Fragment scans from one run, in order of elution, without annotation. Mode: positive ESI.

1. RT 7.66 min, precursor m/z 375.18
375.1794(100)
357.2103(13)
357.1701(24)
343.1547(15)
339.1588(13)
329.1755(16)
315.1590(13)
311.1643(15)
297.1483(16)
283.1333(10)
269.1537(14)
269.1180(9)
255.1373(9)
223.1145(10)
215.1072(12)
191.1071(9)
187.1115(10)
173.0965(9)
171.1165(10)
169.1012(13)
159.1174(9)
145.1015(16)
133.1014(12)
121.1009(10)
121.0651(10)
119.0855(10)
107.0855(13)
105.0701(11)

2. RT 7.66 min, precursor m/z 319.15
319.1527(100)
301.1800(18)
301.1440(20)
287.1273(10)
283.1688(10)
273.1824(13)
273.1486(17)
259.1680(11)
259.1324(21)
255.1389(13)
245.1533(11)
241.1592(10)
241.1227(16)
231.1371(9)
227.1438(11)
217.1224(11)
213.1278(16)
199.1119(12)
185.1321(13)
185.0959(13)
171.1171(17)
159.1172(10)
157.1013(11)
147.0803(9)
133.1012(9)
119.0857(9)
107.0855(12)
95.0493(11)

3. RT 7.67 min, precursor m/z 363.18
363.1797(100)
345.1705(41)
331.1548(23)
327.1594(25)
317.1751(34)
313.1435(13)
303.1592(18)
299.1640(23)
285.1485(28)
271.1676(18)
271.1335(17)
267.1383(15)
257.1542(22)
243.1373(21)
239.1436(15)
229.1224(17)
225.1281(15)
215.1078(15)
211.1130(15)
183.1172(13)
171.1169(14)
159.1172(14)
157.1013(15)
145.1013(13)
135.0811(13)
119.0856(16)
109.0649(16)
107.0855(15)

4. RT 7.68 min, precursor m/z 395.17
395.1680(100)
377.2015(14)
377.1534(14)
363.1820(13)
363.1419(19)
359.1858(12)
345.1667(13)
345.1361(16)
335.1479(19)
317.1748(16)
317.1379(23)
303.1225(18)
299.1638(13)
299.1274(17)
285.1483(17)
285.1120(14)
271.1324(13)
257.1532(15)
257.1174(17)
243.1381(13)
243.1012(13)
229.1224(16)
215.1074(15)
211.1126(12)
187.1113(13)
173.0961(13)
145.1012(13)
107.0858(14)

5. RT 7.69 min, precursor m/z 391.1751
391.1740(100)
373.2071(13)
373.1614(19)
359.1493(13)
355.1894(8)
355.1580(8)
345.1700(10)
331.1539(13)
327.1961(9)
327.1586(9)
313.1432(14)
299.1633(12)
299.1274(8)
295.1326(8)
285.1483(12)
271.1328(9)
267.1381(11)
253.1249(8)
239.1429(9)
239.1066(7)
225.1291(9)
211.1118(8)
167.0339(8)
157.1015(7)
149.0236(82)
123.0806(7)
119.0858(8)
107.0857(8)

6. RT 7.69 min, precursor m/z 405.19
405.1900(100)
387.2185(8)
387.1771(20)
373.1663(11)
369.2074(8)
359.1857(13)
355.1540(11)
345.1708(10)
345.1335(8)
341.1752(13)
327.1591(14)
313.1427(8)
299.1642(13)
281.1529(10)
267.1377(9)
241.1226(8)
229.1229(7)
227.1073(8)
225.1278(8)
211.1124(8)
161.0962(8)
157.1016(8)
123.0807(8)
119.0858(8)
109.0651(9)
107.0859(11)
105.0701(7)
95.0491(9)

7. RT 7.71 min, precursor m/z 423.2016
405.1911(82)
391.1813(100)
391.1382(73)
387.1789(62)
373.1649(79)
359.1864(59)
345.1713(68)
331.1546(62)
313.1432(81)
313.0807(76)
299.1640(56)
285.1484(91)
285.1121(60)
271.1331(62)
253.1228(55)
243.1388(62)
229.1238(57)
225.1281(55)
217.1231(57)
211.1123(56)
173.0964(56)
161.0967(68)
159.1173(58)
135.0807(56)
119.0856(65)
109.0653(64)
107.0856(63)
95.0855(53)

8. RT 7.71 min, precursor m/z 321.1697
321.1685(100)
303.1591(30)
289.1439(10)
285.1487(15)
275.1646(18)
261.1487(12)
261.1115(9)
257.1541(15)
243.1384(22)
243.1026(8)
229.1231(11)
215.1434(15)
215.1078(11)
203.1073(8)
201.1274(13)
201.0912(11)
197.1329(9)
187.1481(9)
187.1121(13)
183.1172(9)
173.1327(12)
173.0959(10)
159.1174(12)
157.1013(10)
145.1017(9)
133.1014(11)
121.1011(10)
119.0857(11)

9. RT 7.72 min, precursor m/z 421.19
421.1844(100)
403.2209(10)
403.1683(13)
389.1564(13)
385.1640(7)
371.1483(8)
361.1652(9)
357.2010(8)
357.1708(8)
343.1546(11)
329.1386(8)
325.1798(8)
315.1581(7)
311.1277(10)
283.1332(9)
269.1194(9)
255.1383(10)
241.1224(10)
227.1075(8)
159.1171(8)
157.1017(7)
135.0806(7)
121.1013(7)
119.0858(8)
109.0651(8)
107.0860(9)
105.0699(8)
93.0702(8)

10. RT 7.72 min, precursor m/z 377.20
377.1968(100)
359.1859(43)
359.1485(20)
345.1664(22)
345.1347(25)
341.1761(21)
331.1911(24)
327.1590(20)
317.1753(19)
317.1382(22)
313.1800(26)
299.1642(27)
299.1274(18)
285.1486(24)
271.1679(21)
271.1339(18)
257.1548(17)
257.1168(17)
239.1075(18)
229.1219(20)
225.1283(20)
215.1074(16)
173.0960(18)
171.1171(16)
157.1017(24)
145.1019(19)
119.0857(21)
81.0702(26)

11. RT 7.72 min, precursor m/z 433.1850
433.1851(100)
415.2206(11)
415.1717(7)
401.1574(10)
397.2033(5)
387.1806(5)
373.1664(5)
355.1925(5)
355.1548(7)
341.1761(5)
337.1440(6)
327.1605(5)
313.1803(5)
253.1233(6)
215.1076(5)
197.1327(6)
187.1124(6)
185.0962(5)
175.0759(5)
161.0969(6)
159.1172(6)
145.1017(6)
135.0809(5)
133.1014(5)
119.0858(7)
107.0857(6)
95.0856(6)
81.0702(6)

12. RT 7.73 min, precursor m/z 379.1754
379.1740(100)
361.2030(18)
361.1646(22)
347.1495(16)
343.1543(11)
333.1689(14)
329.1389(12)
319.1546(16)
315.1957(11)
301.1432(20)
287.1277(13)
283.1329(14)
273.1489(12)
269.1178(12)
259.1325(14)
255.1380(16)
241.1228(20)
227.1074(14)
213.1276(13)
201.0912(13)
187.1119(13)
171.1171(14)
157.1017(15)
145.1015(12)
133.1014(11)
119.0858(15)
109.0652(12)
107.0856(11)

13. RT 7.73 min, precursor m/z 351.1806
351.1799(100)
333.1700(67)
319.1546(38)
315.1589(35)
305.1750(34)
301.1436(38)
291.1595(31)
287.1642(51)
273.1487(58)
259.1693(26)
259.1335(39)
255.1382(34)
245.1536(39)
241.1227(27)
231.1381(40)
231.1026(28)
227.1436(33)
217.1221(29)
213.1275(32)
213.0913(33)
187.1121(27)
171.1166(28)
159.1169(29)
157.1014(34)
145.1015(31)
135.0810(26)
119.0856(34)
107.0858(29)

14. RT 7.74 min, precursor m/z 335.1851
335.1850(100)
317.1751(63)
317.1381(30)
303.1592(32)
303.1224(21)
299.1638(24)
289.1799(35)
289.1441(19)
275.1631(19)
275.1282(22)
271.1695(39)
257.1539(31)
257.1171(25)
243.1383(26)
243.1012(20)
229.1231(24)
215.1076(28)
201.1272(19)
197.1323(18)
187.1115(19)
173.0965(19)
171.1168(28)
159.1177(20)
157.1014(18)
145.1014(22)
119.0858(21)
107.0858(17)
93.0701(17)

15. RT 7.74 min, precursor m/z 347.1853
347.1854(100)
329.1747(45)
329.1385(14)
315.1591(19)
311.1638(14)
301.1797(20)
297.1484(10)
287.1610(15)
287.1280(14)
283.1690(22)
273.1487(12)
269.1537(23)
269.1175(12)
255.1383(14)
241.1598(12)
227.1073(14)
223.1481(10)
199.1121(12)
185.1329(10)
171.1170(11)
161.0965(11)
159.1174(10)
157.1015(14)
145.1013(10)
135.0804(13)
133.1015(11)
119.0855(10)
107.0856(12)

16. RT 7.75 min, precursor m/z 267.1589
267.1595(92)
249.1483(20)
235.1331(100)
217.1229(36)
207.1382(92)
207.1020(15)
193.1225(31)
189.1277(23)
189.0912(12)
175.1122(14)
175.0757(13)
165.0916(14)
161.1326(12)
161.0967(12)
151.1120(15)
151.0758(15)
147.1170(12)
147.0808(14)
139.0754(12)
133.1012(15)
123.0806(17)
119.0858(17)
109.0649(10)
107.0856(10)
105.0699(10)
97.0649(30)
95.0856(13)
93.0701(13)

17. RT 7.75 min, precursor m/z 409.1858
409.1874(100)
391.1719(25)
377.1587(33)
359.1490(22)
349.1650(14)
345.1693(14)
331.1542(32)
317.1392(17)
313.1435(23)
303.1585(15)
299.1632(15)
299.1273(14)
285.1482(20)
271.1325(28)
257.1532(16)
257.1186(16)
253.1232(22)
243.1383(14)
239.1075(14)
229.1216(18)
225.1285(16)
215.1071(17)
189.0917(17)
173.0966(16)
159.1167(15)
157.1015(17)
119.0855(18)
107.0858(14)

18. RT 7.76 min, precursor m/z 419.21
419.2086(100)
401.1998(28)
387.1390(17)
383.1860(11)
375.1774(11)
373.2011(15)
359.1476(12)
355.1930(15)
341.1746(19)
341.1383(14)
327.1597(12)
323.1647(16)
295.1322(12)
281.1537(15)
173.0965(12)
171.1172(14)
161.0963(15)
159.0809(11)
157.1020(15)
135.0809(11)
131.0857(13)
123.0804(13)
119.0856(13)
107.0858(13)
95.0857(12)
93.0701(14)
83.0494(13)
81.0702(13)

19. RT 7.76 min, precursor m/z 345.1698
345.1689(100)
327.1589(19)
313.1410(7)
309.1482(6)
299.1636(17)
299.1267(6)
285.1487(10)
281.1531(8)
271.1324(6)
267.1394(10)
257.1545(7)
239.1441(9)
225.1285(10)
211.1119(8)
197.1329(6)
197.0962(7)
183.1171(7)
171.1170(7)
159.1172(6)
157.1012(8)
149.0963(7)
145.1013(7)
119.0857(6)
109.0649(6)
107.0858(9)
95.0855(6)
93.0700(7)
81.0702(6)

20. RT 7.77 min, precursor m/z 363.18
363.1801(100)
345.2074(16)
345.1704(44)
331.1540(20)
327.1591(21)
317.1748(28)
313.1431(14)
303.1595(23)
299.1639(34)
285.1486(33)
271.1683(18)
271.1335(19)
267.1381(21)
257.1539(24)
243.1385(22)
239.1433(20)
229.1224(16)
225.1282(23)
199.1118(14)
197.1330(16)
187.1117(14)
183.1168(18)
173.0962(16)
171.1170(18)
159.1175(14)
133.1013(16)
119.0859(14)
107.0856(16)

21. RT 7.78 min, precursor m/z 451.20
451.2014(100)
447.3475(9)
433.1771(12)
419.1689(14)
391.1766(10)
387.1805(8)
373.1663(8)
355.1926(8)
355.1544(10)
313.1431(10)
295.1321(10)
267.1378(9)
239.1437(8)
225.1276(8)
215.1074(8)
191.1067(8)
189.0915(10)
173.0966(9)
169.1014(9)
157.1015(9)
147.0808(9)
145.1016(10)
135.0807(10)
133.1014(9)
119.0857(11)
107.0858(8)
95.0859(9)
85.0650(9)

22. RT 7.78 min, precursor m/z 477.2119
477.2152(100)
459.2000(19)
447.3477(14)
399.1811(11)
253.1235(13)
199.1118(12)
183.1171(13)
173.0965(13)
161.0962(14)
159.1172(11)
157.1013(15)
149.0962(14)
147.0807(12)
145.1015(17)
143.0857(15)
133.1014(13)
131.0859(13)
123.0807(13)
121.0648(12)
119.0857(18)
109.0649(18)
107.0855(15)
105.0700(18)
95.0859(15)
95.0492(12)
93.0701(14)
91.0545(12)
81.0702(11)

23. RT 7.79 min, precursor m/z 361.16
361.1631(100)
343.1913(20)
343.1537(18)
329.1765(11)
329.1374(12)
325.1794(9)
315.1959(9)
315.1589(15)
301.1797(10)
301.1437(15)
297.1483(10)
283.1670(12)
283.1352(12)
269.1538(10)
265.1221(9)
255.1382(17)
241.1231(11)
237.1272(10)
223.1485(9)
213.1275(11)
209.1331(12)
187.1121(9)
171.1175(8)
157.1012(9)
121.1013(9)
109.0651(8)
107.0855(10)
95.0856(9)

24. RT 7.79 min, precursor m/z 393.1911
393.1907(100)
375.1799(32)
361.1655(23)
357.1688(18)
347.1863(23)
343.1548(26)
333.1703(17)
329.1750(21)
315.1586(31)
301.1431(21)
297.1483(23)
273.1482(16)
273.1140(15)
269.1528(18)
255.1379(20)
241.1223(20)
213.1275(15)
209.1335(18)
199.1116(16)
187.1110(15)
173.0962(16)
171.1172(17)
159.1166(17)
157.1010(20)
145.1020(16)
133.1017(18)
105.0702(19)
93.0700(16)

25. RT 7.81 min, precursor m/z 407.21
407.2078(100)
389.2014(46)
389.1593(28)
375.1817(26)
375.1423(35)
371.1853(32)
357.1688(28)
343.1910(27)
343.1539(26)
329.1755(32)
329.1378(30)
311.1645(27)
287.1644(27)
287.1285(26)
283.1682(25)
283.1327(32)
269.1534(38)
255.1378(27)
241.1234(29)
189.0912(26)
171.1172(27)
157.1015(27)
145.1015(26)
133.1013(27)
119.0860(31)
109.0649(26)
107.0859(28)
93.0701(27)

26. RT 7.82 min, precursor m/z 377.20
377.1968(100)
359.1868(47)
359.1481(19)
345.1711(27)
345.1345(25)
341.1757(27)
331.1878(22)
331.1568(21)
317.1761(23)
317.1387(26)
313.1799(35)
299.1640(34)
299.1278(22)
285.1854(20)
285.1482(20)
281.1527(21)
271.1678(25)
271.1333(26)
257.1551(20)
257.1170(19)
253.1223(19)
229.1227(20)
225.1285(19)
215.1074(20)
173.0956(21)
171.1171(23)
133.1017(20)
119.0859(21)

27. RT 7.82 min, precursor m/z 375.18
375.1797(100)
357.2075(12)
357.1696(17)
343.1555(10)
339.1602(8)
329.1752(15)
325.1437(10)
315.1592(15)
311.1641(12)
297.1486(17)
283.1696(9)
283.1342(7)
269.1537(11)
255.1376(9)
251.1439(7)
227.1075(7)
209.1334(7)
183.1173(8)
173.0961(10)
171.1174(7)
157.1019(8)
135.0809(8)
133.1014(8)
121.0650(14)
119.0859(8)
109.0653(7)
107.0854(9)
95.0856(7)

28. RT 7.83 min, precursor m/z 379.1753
379.1742(100)
361.2021(12)
361.1631(18)
347.1497(22)
343.1913(10)
333.1691(12)
329.1382(13)
319.1547(16)
315.1589(15)
301.1797(10)
301.1434(20)
287.1591(10)
287.1323(10)
283.1690(11)
283.1323(14)
273.1488(15)
269.1537(10)
269.1178(10)
255.1376(14)
241.1230(17)
227.1432(10)
227.1074(12)
199.1124(12)
185.1324(10)
171.1167(10)
157.1018(11)
131.0852(10)
95.0858(11)

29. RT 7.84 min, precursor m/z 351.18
351.1797(100)
333.2069(23)
333.1699(51)
319.1547(27)
315.1588(25)
305.1748(25)
301.1436(23)
291.1599(22)
287.1642(41)
273.1487(40)
259.1683(22)
259.1333(30)
255.1380(27)
245.1540(29)
235.1331(32)
231.1381(28)
231.1023(23)
227.1435(26)
213.1279(24)
203.1065(22)
199.1123(24)
191.1074(22)
185.1323(24)
171.1170(24)
157.1014(26)
145.1013(23)
119.0857(26)
107.0857(24)

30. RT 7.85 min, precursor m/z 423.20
405.1936(76)
391.1764(64)
373.1653(100)
363.1439(62)
345.1707(87)
341.1385(57)
331.1544(60)
327.1588(88)
313.1434(83)
299.1643(60)
299.1272(59)
285.1483(77)
267.1381(59)
257.1538(55)
257.1172(67)
229.1228(60)
197.1333(55)
187.1124(54)
171.1174(60)
169.1028(72)
159.1168(67)
147.0809(66)
135.0807(56)
123.0807(53)
119.0858(69)
109.0651(68)
107.0857(59)
105.0703(58)

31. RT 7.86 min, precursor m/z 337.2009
337.2013(100)
319.1902(17)
319.1537(23)
305.1748(14)
305.1376(17)
301.1430(12)
291.1595(13)
287.1644(12)
277.1440(13)
259.1326(22)
245.1175(15)
235.1329(73)
231.1380(20)
227.1084(11)
217.1228(18)
213.1276(12)
207.1380(15)
199.1125(12)
189.1276(14)
185.1332(12)
175.1119(13)
171.1170(17)
161.0965(13)
157.1015(12)
151.0757(31)
133.1015(11)
107.0856(13)
97.0287(25)

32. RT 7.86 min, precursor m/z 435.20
417.1880(94)
403.1785(100)
403.1352(57)
371.1860(71)
339.1590(69)
325.1437(56)
315.1588(65)
297.1484(65)
283.1339(56)
255.1382(68)
241.1223(52)
215.1072(53)
211.1130(56)
173.0962(61)
171.1171(59)
169.1019(57)
163.0754(52)
159.1176(56)
145.1013(58)
135.0807(61)
133.1015(61)
123.0807(61)
121.1016(64)
121.0649(57)
119.0858(60)
109.0649(66)
105.0702(54)
95.0856(64)

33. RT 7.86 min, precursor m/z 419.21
419.2101(100)
401.1974(32)
387.1823(15)
387.1386(22)
383.1857(16)
373.2026(21)
359.1862(15)
355.1915(15)
341.1756(32)
341.1378(17)
327.1599(15)
295.1692(18)
281.1539(16)
225.1677(18)
211.1120(15)
175.0757(15)
173.0965(18)
159.1173(16)
157.1017(18)
151.0756(15)
149.0964(16)
145.1015(17)
135.0804(17)
121.1012(19)
119.0858(17)
109.0651(17)
107.0855(23)
93.0700(18)

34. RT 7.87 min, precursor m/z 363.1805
363.1795(100)
345.2065(13)
345.1699(29)
331.1540(18)
327.1596(19)
317.1751(20)
303.1592(21)
299.1641(23)
285.1487(22)
271.1677(14)
271.1338(13)
267.1378(15)
257.1531(20)
257.1175(13)
243.1378(19)
239.1440(13)
225.1277(17)
215.1073(15)
199.1125(12)
197.1321(18)
183.1171(12)
171.1175(16)
161.0961(14)
157.1015(14)
145.1015(13)
119.0856(13)
107.0856(15)
83.0493(14)

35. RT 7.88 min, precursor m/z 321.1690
321.1679(100)
303.1953(5)
303.1586(10)
289.1436(5)
285.1484(4)
275.1639(6)
261.1491(6)
257.1540(7)
247.0965(5)
243.1374(7)
243.1009(4)
229.1231(6)
229.0872(4)
215.1438(5)
215.1069(5)
201.1277(6)
201.0908(5)
187.1120(5)
177.0900(6)
173.0964(5)
171.1169(4)
159.1169(6)
151.0966(4)
145.1014(5)
119.0856(5)
107.0857(4)
95.0859(4)
89.0599(7)

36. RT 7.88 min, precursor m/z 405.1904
405.1900(100)
387.2256(9)
387.1784(17)
373.1677(10)
369.1688(9)
359.1852(10)
355.1544(8)
345.1713(8)
341.1760(7)
327.1605(10)
313.1426(9)
309.1487(10)
299.1636(7)
297.1845(10)
295.1326(7)
285.1485(10)
267.1378(12)
239.1431(7)
225.1287(10)
197.1330(8)
185.0965(8)
174.1279(12)
145.1015(7)
143.0857(7)
133.1015(7)
107.0859(11)
105.0700(8)
95.0857(7)

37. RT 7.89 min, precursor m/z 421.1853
421.1870(100)
403.2184(13)
403.1751(8)
389.1572(15)
385.2036(9)
371.1471(12)
361.1676(9)
343.1938(8)
343.1560(15)
329.1408(9)
325.1455(11)
315.1608(12)
311.1287(8)
297.1491(10)
283.1345(8)
269.1195(9)
255.1394(9)
227.1443(8)
227.1074(9)
199.1127(8)
195.1179(9)
157.1021(10)
121.1018(8)
119.0860(10)
107.0856(12)
105.0705(8)
95.0858(8)
93.0704(9)

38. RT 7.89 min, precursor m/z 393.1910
393.1913(100)
375.1807(36)
361.1655(28)
357.1701(18)
347.1868(20)
343.1551(19)
333.1702(23)
333.1322(15)
329.1740(17)
315.1593(33)
301.1429(21)
297.1479(15)
287.1647(17)
283.1330(16)
269.1534(24)
269.1208(15)
255.1380(21)
241.1226(21)
227.1436(16)
213.1283(20)
171.1176(20)
159.1178(16)
157.1018(19)
145.1014(18)
133.1010(16)
121.1012(16)
119.0859(17)
95.0494(15)

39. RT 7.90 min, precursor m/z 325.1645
325.1658(71)
311.1484(8)
307.1550(7)
293.1381(28)
275.1287(11)
265.1436(93)
261.1126(14)
251.1269(8)
247.1327(22)
233.1176(100)
229.1232(9)
219.1382(10)
215.1071(26)
205.1227(55)
201.1275(7)
197.0813(10)
191.1069(16)
187.1122(20)
177.1277(8)
173.0963(11)
169.1008(7)
159.1176(10)
155.0709(8)
137.0599(22)
135.0805(7)
125.0599(8)
97.0649(19)
83.0493(20)

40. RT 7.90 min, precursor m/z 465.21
447.3481(73)
447.1983(88)
433.1860(100)
387.1821(68)
369.1722(89)
355.1540(64)
341.1754(61)
281.1535(59)
271.1350(60)
239.1067(74)
229.1233(66)
195.1173(64)
177.0906(67)
173.0968(72)
171.1170(63)
159.1171(60)
145.1014(63)
135.0810(70)
133.1012(91)
123.0803(89)
121.1013(68)
119.0859(67)
109.1015(100)
109.0650(98)
107.0857(94)
105.0699(61)
95.0857(68)
93.0700(61)

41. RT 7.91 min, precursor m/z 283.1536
265.1413(5)
251.1280(8)
251.0909(6)
227.0918(43)
223.1327(19)
223.0972(7)
209.1152(6)
209.0812(100)
205.1227(13)
191.1070(19)
191.0706(12)
187.1119(6)
183.1011(6)
181.1228(10)
177.0550(5)
163.1122(7)
163.0757(9)
159.1171(6)
149.0964(6)
149.0601(18)
145.1016(8)
135.0806(6)
125.0963(19)
123.0806(6)
121.1015(6)
121.0651(7)
109.0651(17)
107.0857(13)

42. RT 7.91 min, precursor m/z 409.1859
409.1875(100)
391.1741(29)
377.1575(24)
359.1476(17)
345.1714(12)
331.1544(23)
317.1384(15)
313.1435(13)
299.1280(15)
289.1794(11)
289.1434(13)
285.1483(17)
271.1332(15)
257.1538(11)
257.1175(14)
253.1240(14)
243.1381(12)
229.1238(14)
225.1276(14)
173.0968(14)
171.1171(12)
157.1015(11)
145.1010(13)
135.0810(11)
121.1016(14)
119.0857(13)
107.0855(14)
101.0599(31)

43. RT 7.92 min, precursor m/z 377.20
377.1960(100)
359.1862(36)
359.1486(21)
345.1707(28)
345.1325(18)
341.1760(26)
331.1906(18)
327.1595(18)
317.1753(21)
317.1389(22)
313.1798(21)
299.1637(29)
299.1275(18)
285.1483(23)
271.1680(25)
271.1332(21)
257.1532(20)
243.1381(19)
239.1432(17)
229.1232(18)
211.1120(26)
185.1329(17)
171.1172(19)
161.0959(18)
159.1174(19)
157.1016(20)
145.1011(20)
119.0857(19)

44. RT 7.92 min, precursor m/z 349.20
349.2007(100)
331.1906(65)
331.1536(57)
317.1382(43)
313.1795(36)
303.1954(28)
303.1585(33)
289.1436(39)
285.1852(42)
285.1492(33)
271.1666(38)
271.1328(47)
257.1536(42)
243.1381(48)
229.1219(40)
225.1275(40)
215.1072(28)
211.1127(29)
187.1120(31)
185.1325(32)
183.1171(31)
173.0968(31)
171.1170(35)
157.1014(28)
151.0759(30)
145.1014(29)
143.0858(28)
107.0858(29)

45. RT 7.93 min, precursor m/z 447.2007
447.2067(100)
429.1908(9)
415.1727(11)
411.2174(6)
397.1636(4)
369.1703(10)
323.1648(5)
239.1062(6)
211.1118(6)
199.1118(6)
175.1119(5)
165.0914(6)
159.1171(7)
157.1016(9)
151.0754(7)
135.0807(6)
133.1013(6)
121.1014(7)
121.0647(5)
119.0858(7)
109.0652(7)
107.0858(7)
105.0705(5)
97.0650(6)
95.0857(8)
95.0493(6)
93.0700(6)
81.0700(6)

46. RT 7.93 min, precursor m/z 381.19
381.1915(100)
363.1797(42)
349.1659(31)
345.1696(34)
331.1544(32)
317.1748(25)
303.1586(51)
303.1226(25)
289.1438(37)
289.1071(24)
285.1483(44)
271.1326(45)
257.1522(25)
257.1179(27)
247.1331(27)
243.1389(36)
229.1228(42)
215.1071(27)
203.1072(27)
201.0909(25)
197.1331(24)
187.1117(28)
159.1169(29)
145.1012(27)
133.1014(25)
119.0854(25)
107.0856(24)
95.0493(25)

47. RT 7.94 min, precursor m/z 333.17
333.1690(100)
315.1960(19)
315.1585(23)
301.1801(24)
301.1432(13)
287.1646(25)
283.1693(22)
273.1842(12)
273.1473(16)
273.1168(11)
269.1534(16)
255.1381(18)
241.1227(12)
231.1380(11)
227.1429(17)
227.1075(14)
213.1278(16)
199.1126(12)
185.1324(11)
185.0966(14)
171.1170(16)
161.0957(11)
159.1167(13)
157.1016(13)
145.1015(13)
121.1014(11)
119.0856(15)
107.0857(16)

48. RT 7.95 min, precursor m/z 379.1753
379.1736(100)
361.2032(12)
361.1638(20)
347.1490(21)
333.1694(13)
329.1747(11)
329.1382(13)
319.1541(13)
315.1587(14)
301.1793(11)
301.1433(19)
287.1282(13)
283.1331(17)
273.1485(17)
269.1179(12)
259.1335(16)
255.1382(13)
241.1224(19)
227.1075(16)
213.1281(13)
199.1125(11)
187.1125(11)
185.1330(11)
177.0914(11)
171.1168(11)
161.0964(11)
119.0856(10)
109.0653(11)

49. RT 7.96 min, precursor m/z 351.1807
351.1799(100)
333.1693(54)
319.1540(27)
315.1586(24)
305.1746(32)
301.1431(31)
291.1595(26)
287.1636(25)
273.1488(35)
273.1128(23)
259.1336(27)
259.0957(20)
255.1373(27)
245.1543(24)
235.1326(32)
231.1381(30)
231.1020(31)
213.1281(21)
189.0901(22)
185.1328(22)
173.0960(25)
171.1171(21)
161.0964(25)
159.1171(25)
157.1014(25)
145.1011(24)
119.0855(21)
107.0857(26)

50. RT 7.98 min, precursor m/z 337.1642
337.1628(100)
319.1904(20)
319.1542(26)
305.1376(30)
291.1591(16)
287.1276(16)
277.1440(21)
273.1486(15)
259.1330(35)
245.1177(14)
241.1230(17)
231.1379(21)
227.1077(16)
217.1226(29)
213.1272(22)
203.1068(18)
199.1111(16)
185.1327(21)
171.1172(18)
161.0970(14)
159.1174(15)
157.1013(19)
149.0963(14)
147.0805(17)
145.1016(18)
135.0809(14)
133.1011(15)
93.0701(15)

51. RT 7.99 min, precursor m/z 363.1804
363.1794(100)
345.1703(33)
331.1539(22)
327.1593(16)
317.1750(23)
313.1434(15)
303.1586(21)
299.1639(19)
285.1484(24)
271.1677(19)
271.1331(19)
267.1382(13)
257.1543(21)
243.1382(18)
229.1228(16)
225.1278(16)
197.1332(18)
197.0966(13)
187.1119(14)
185.1325(14)
183.1169(13)
173.0959(13)
171.1171(15)
157.1020(13)
143.0703(17)
123.0807(13)
119.0859(16)
107.0858(16)

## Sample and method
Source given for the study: environmental samples
Acquired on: Q Exactive
Preparation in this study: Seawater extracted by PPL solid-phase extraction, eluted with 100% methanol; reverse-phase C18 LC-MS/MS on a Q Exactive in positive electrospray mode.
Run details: latitude and longitude as deposited: 34.85 N, 121.45 W; extract: PPL solid-phase extraction, methanol elution; method: C18 reverse phase, positive ESI, Q Exactive; material: seawater dissolved organic matter
Title: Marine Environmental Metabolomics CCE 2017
